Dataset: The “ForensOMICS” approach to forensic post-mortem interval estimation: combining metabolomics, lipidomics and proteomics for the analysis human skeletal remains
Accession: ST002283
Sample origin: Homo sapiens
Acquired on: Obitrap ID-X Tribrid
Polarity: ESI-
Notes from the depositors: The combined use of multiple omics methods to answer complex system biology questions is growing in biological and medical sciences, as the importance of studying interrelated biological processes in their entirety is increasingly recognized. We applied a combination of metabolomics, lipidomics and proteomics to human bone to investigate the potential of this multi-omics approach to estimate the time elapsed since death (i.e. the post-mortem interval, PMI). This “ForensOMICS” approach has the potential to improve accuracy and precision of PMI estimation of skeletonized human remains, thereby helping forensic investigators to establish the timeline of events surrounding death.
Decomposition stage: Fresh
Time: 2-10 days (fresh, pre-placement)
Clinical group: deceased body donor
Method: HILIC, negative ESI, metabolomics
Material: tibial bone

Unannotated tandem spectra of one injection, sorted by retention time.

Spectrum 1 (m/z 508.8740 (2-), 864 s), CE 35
Big peaks [>20%] | 173.409	174.955	304.912
Mid-size peaks [5-20%] | 173.400	290.467	326.505	372.899	543.770	749.376
Small peaks [<5%] | 225.237

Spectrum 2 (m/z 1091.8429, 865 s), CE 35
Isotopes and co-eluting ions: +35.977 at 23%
Big peaks [>20%] | 105.126	129.853	142.916	427.728	457.452	490.875	546.002	623.577	700.323	909.293

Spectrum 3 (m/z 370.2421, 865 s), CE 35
Big peaks [>20%] | 62.919	112.985	117.889	136.932	150.937	269.279

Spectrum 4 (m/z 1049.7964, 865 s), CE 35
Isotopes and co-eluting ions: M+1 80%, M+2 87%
Big peaks [>20%] | 158.133	231.962	236.897	263.116	362.664	541.374	698.593	961.816

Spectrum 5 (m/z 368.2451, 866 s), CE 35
Big peaks [>20%] | 88.919	156.202	188.984	199.044	224.076	279.315	296.097	303.160	324.090	335.029

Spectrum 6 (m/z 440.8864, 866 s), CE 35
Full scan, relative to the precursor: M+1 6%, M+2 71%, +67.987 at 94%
Big peaks [>20%] | 146.960	174.955	304.912
Mid-size peaks [5-20%] | 141.053	239.304	242.307	246.179

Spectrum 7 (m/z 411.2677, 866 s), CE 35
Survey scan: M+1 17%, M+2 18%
Big peaks [>20%] | 70.972	78.918	85.922	123.932	196.922	205.235	301.718	379.098

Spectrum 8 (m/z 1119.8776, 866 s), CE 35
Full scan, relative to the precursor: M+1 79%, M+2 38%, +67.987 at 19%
Big peaks [>20%] | 941.780
Mid-size peaks [5-20%] | 339.989	454.456	535.140	594.169	605.807	654.790	718.583	797.352	1055.861

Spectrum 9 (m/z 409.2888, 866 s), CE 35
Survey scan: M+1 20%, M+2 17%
Big peaks [>20%] | 173.405
Mid-size peaks [5-20%] | 79.423	83.040	116.258	147.677	173.413	179.230	233.053

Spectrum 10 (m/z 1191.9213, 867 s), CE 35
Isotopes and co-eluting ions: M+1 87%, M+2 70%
Big peaks [>20%] | 1014.823	1056.869
Mid-size peaks [5-20%] | 136.016	145.930	174.097	191.037	243.194	246.899	398.650	998.790

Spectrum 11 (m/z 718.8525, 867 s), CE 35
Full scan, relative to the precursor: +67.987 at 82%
Big peaks [>20%] | 89.005	174.956	242.943	310.932	399.684	410.754	491.562	544.777	574.611	672.360

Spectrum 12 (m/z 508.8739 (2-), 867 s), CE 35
Big peaks [>20%] | 173.405	174.955	304.912
Mid-size peaks [5-20%] | 294.443	372.900	624.923	671.955	694.298	856.845	889.189

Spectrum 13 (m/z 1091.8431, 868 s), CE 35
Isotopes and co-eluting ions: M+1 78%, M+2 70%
Big peaks [>20%] | 236.086	325.226	362.373	454.167	530.340	629.779	933.779	1042.837	1053.374	1058.578

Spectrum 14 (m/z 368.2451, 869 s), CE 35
Big peaks [>20%] | 75.013	119.017	143.175	180.100	224.076	247.249	286.808	289.359	296.098	324.091

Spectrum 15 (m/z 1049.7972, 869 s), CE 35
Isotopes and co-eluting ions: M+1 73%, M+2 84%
Big peaks [>20%] | 103.059	105.101	148.079	189.869	212.220	277.967	465.080	937.794	955.860

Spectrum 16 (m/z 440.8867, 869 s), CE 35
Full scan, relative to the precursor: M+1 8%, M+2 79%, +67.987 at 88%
Big peaks [>20%] | 146.960	174.955	304.912
Mid-size peaks [5-20%] | 168.874	182.992	273.013	297.904	297.991	411.214	413.292

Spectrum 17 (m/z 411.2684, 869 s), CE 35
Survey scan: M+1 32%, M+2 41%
Big peaks [>20%] | 78.918	180.216	263.848	308.771

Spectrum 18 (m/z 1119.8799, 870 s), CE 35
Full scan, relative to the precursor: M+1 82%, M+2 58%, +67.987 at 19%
Big peaks [>20%] | 941.780
Mid-size peaks [5-20%] | 348.313	946.503
Small peaks [<5%] | 172.059	312.133	523.326	655.844	687.488	826.425	858.703

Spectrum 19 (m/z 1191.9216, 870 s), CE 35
Big peaks [>20%] | 998.783	1014.820	1056.865
Mid-size peaks [5-20%] | 215.949	279.172	357.704	360.085	373.049	470.202	1118.132

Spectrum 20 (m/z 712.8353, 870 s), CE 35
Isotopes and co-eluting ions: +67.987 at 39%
Big peaks [>20%] | 174.956	180.860	304.915	440.891	563.857

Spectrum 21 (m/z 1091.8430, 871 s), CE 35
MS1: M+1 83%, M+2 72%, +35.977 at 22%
Big peaks [>20%] | 120.832	134.976	167.075	243.192	305.914	684.880	868.889	877.375	913.729	1041.442

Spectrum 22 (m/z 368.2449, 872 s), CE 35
Big peaks [>20%] | 125.909	152.127	199.044	224.076	239.733	296.096	324.092	351.231

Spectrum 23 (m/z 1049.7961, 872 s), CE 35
Big peaks [>20%] | 214.882	225.943	279.816	289.315	372.349	435.885	455.417	472.942	506.254	683.741

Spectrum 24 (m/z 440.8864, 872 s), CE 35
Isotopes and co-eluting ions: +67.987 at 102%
Big peaks [>20%] | 146.960	174.955	304.912
Mid-size peaks [5-20%] | 81.069	84.065	115.855	294.364	374.726

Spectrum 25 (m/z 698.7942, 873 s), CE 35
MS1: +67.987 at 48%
Big peaks [>20%] | 126.839	131.023	153.172	164.927	174.956	179.004	426.846	474.148	661.834

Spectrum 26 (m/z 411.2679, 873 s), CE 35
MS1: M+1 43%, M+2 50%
Big peaks [>20%] | 173.400	173.408
Mid-size peaks [5-20%] | 71.774	96.643	118.490	128.514	135.443	264.331	273.503	353.027

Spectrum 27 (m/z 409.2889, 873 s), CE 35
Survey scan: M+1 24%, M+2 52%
Big peaks [>20%] | 105.133	181.202	241.742	268.718	281.011	400.288

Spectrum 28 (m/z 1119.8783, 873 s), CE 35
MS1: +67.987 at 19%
Big peaks [>20%] | 942.782
Mid-size peaks [5-20%] | 477.006	564.033	941.778	1056.858
Small peaks [<5%] | 127.012	138.893	165.880	176.981

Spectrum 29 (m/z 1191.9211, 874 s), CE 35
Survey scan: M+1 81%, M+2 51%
Big peaks [>20%] | 997.783	1013.821	1055.865
Mid-size peaks [5-20%] | 214.872	222.279	383.831	717.380	745.290	789.499	992.031

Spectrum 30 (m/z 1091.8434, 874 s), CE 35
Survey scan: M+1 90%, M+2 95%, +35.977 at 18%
Big peaks [>20%] | 160.058	190.091	219.886	282.687	290.192	303.788	303.808	380.067	917.305	1013.020
